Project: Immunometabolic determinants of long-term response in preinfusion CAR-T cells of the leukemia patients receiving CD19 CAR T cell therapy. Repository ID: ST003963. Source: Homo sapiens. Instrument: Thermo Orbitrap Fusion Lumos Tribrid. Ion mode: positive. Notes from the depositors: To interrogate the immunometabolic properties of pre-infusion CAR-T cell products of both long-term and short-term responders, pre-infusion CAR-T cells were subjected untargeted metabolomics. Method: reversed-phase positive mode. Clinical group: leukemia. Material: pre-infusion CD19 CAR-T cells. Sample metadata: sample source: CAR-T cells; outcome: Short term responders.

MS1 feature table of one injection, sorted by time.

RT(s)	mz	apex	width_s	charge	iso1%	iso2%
80	153.998	2.5e5	12	-	-	-
80	154.982	1.8e5	7	-	-	-
81	135.945	6.5e5	16	-	-	-
81	124.039	6.2e5	2	-	-	-
81	157.011	5.3e5	4	-	-	-
81	178.993	2.1e5	4	-	-	-
81	118.943	5.3e5	16	-	-	-
81	115.087	4.8e5	30	-	-	-
81	125.986	3.5e5	21	-	-	-
81	158.977	1.7e5	11	-	-	-
81	219.098	1.7e5	3	-	-	-
81	201.087	1.5e5	134	-	-	-
82	139.112	4.2e5	188	-	-	-
82	127.075	3.9e5	52	-	-	-
82	129.091	2.4e5	41	-	-	-
82	137.071	2.1e5	55	-	-	-
82	165.164	1.5e5	154	-	-	-
83	197.154	3.7e5	98	-	-	-
83	155.107	3.2e5	31	-	-	-
83	165.091	2.5e5	39	-	-	-
83	200.173	2.0e5	87	-	-	-
84	249.108	6.4e5	3	-	-	-
84	224.068	2.3e5	5	-	-	-
84	132.004	1.5e5	24	-	-	-
85	134.987	1.5e5	28	-	-	-
86	137.132	1.0e6	5	-	-	-
86	152.057	8.9e5	4	-	-	-
86	113.034	8.8e5	20	-	-	-
86	126.055	5.6e5	9	-	-	-
86	369.007	8.7e5	4	-	-	-
86	130.050	8.7e5	8	-	-	-
86	113.107	7.0e5	31	-	-	-
86	671.061	3.8e5	3	-	-	-
86	466.984	3.8e5	4	-	-	-
86	488.966	3.3e5	4	-	-	-
86	246.233	3.3e5	31	-	-	-
86	649.079	3.2e5	2	-	-	-
86	693.042	2.2e5	4	-	-	-
86	445.002	1.9e5	4	-	-	-
86	608.924	1.9e5	4	-	-	-
86	586.943	1.6e5	4	-	-	-
86	170.042	1.6e5	3	-	-	-
86	174.039	1.5e5	3	-	-	-
87	135.945	8.6e5	10	-	-	-
87	277.103	8.2e5	3	-	-	-
87	118.943	6.5e5	8	-	-	-
87	163.940	5.7e5	15	-	-	-
87	178.285	3.4e5	4	-	-	-
87	136.953	2.9e5	23	-	-	-
87	102.970	2.6e5	23	-	-	-
88	141.066	9.1e5	188	-	-	-
88	149.023	2.3e5	34	-	-	-
89	450.172	6.4e5	3	-	-	-
89	112.050	3.4e5	4	-	-	-
89	213.030	2.7e5	3	-	-	-
89	209.081	2.6e5	4	-	-	-
89	147.113	2.3e5	77	-	-	-
89	417.155	1.8e5	4	-	-	-
89	244.093	1.5e5	3	-	-	-
89	200.061	1.5e5	3	-	-	-
90	170.100	1.1e6	4	-	-	-
90	127.133	9.9e5	4	-	-	-
90	127.087	4.4e5	38	-	-	-
90	210.089	2.0e5	3	-	-	-
90	317.212	3.2e5	3	-	-	-
90	226.061	2.6e5	5	-	-	-
90	164.092	1.7e5	2	-	-	-
90	179.070	1.6e5	13	-	-	-
91	129.066	5.6e5	19	-	-	-
91	202.089	2.6e5	6	-	-	-
91	473.445	1.8e5	11	-	-	-
91	151.050	1.6e5	51	-	-	-
91	189.123	1.5e5	14	-	-	-
91	113.034	7.7e5	6	-	-	-
91	511.993	2.6e5	5	-	-	-
92	392.034	1.1e6	5	-	-	-
92	739.097	4.6e5	3	-	-	-
92	162.076	4.6e5	3	-	-	-
92	189.074	3.9e5	3	-	-	-
92	499.967	3.5e5	3	-	-	-
92	404.028	2.6e5	4	-	-	-
92	146.092	2.2e5	3	-	-	-
92	158.081	2.1e5	72	-	-	-
92	484.117	2.0e5	4	-	-	-
93	717.115	1.4e6	3	1	23	-
93	119.035	2.5e5	4	-	-	-
93	749.052	2.3e5	2	-	-	-
93	468.040	2.3e5	3	-	-	-
93	358.104	2.0e5	2	-	-	-
93	130.086	2.0e5	12	-	-	-
93	483.994	1.9e5	5	-	-	-
93	386.027	1.7e5	4	-	-	-
93	179.107	1.5e5	40	-	-	-
93	711.128	1.1e6	3	-	-	-
93	176.985	1.1e6	3	-	-	-
93	161.012	1.0e6	3	-	-	-
93	174.149	8.9e5	3	-	-	-
93	178.284	5.0e5	5	-	-	-
93	145.035	4.8e5	3	-	-	-
93	193.029	4.0e5	3	-	-	-
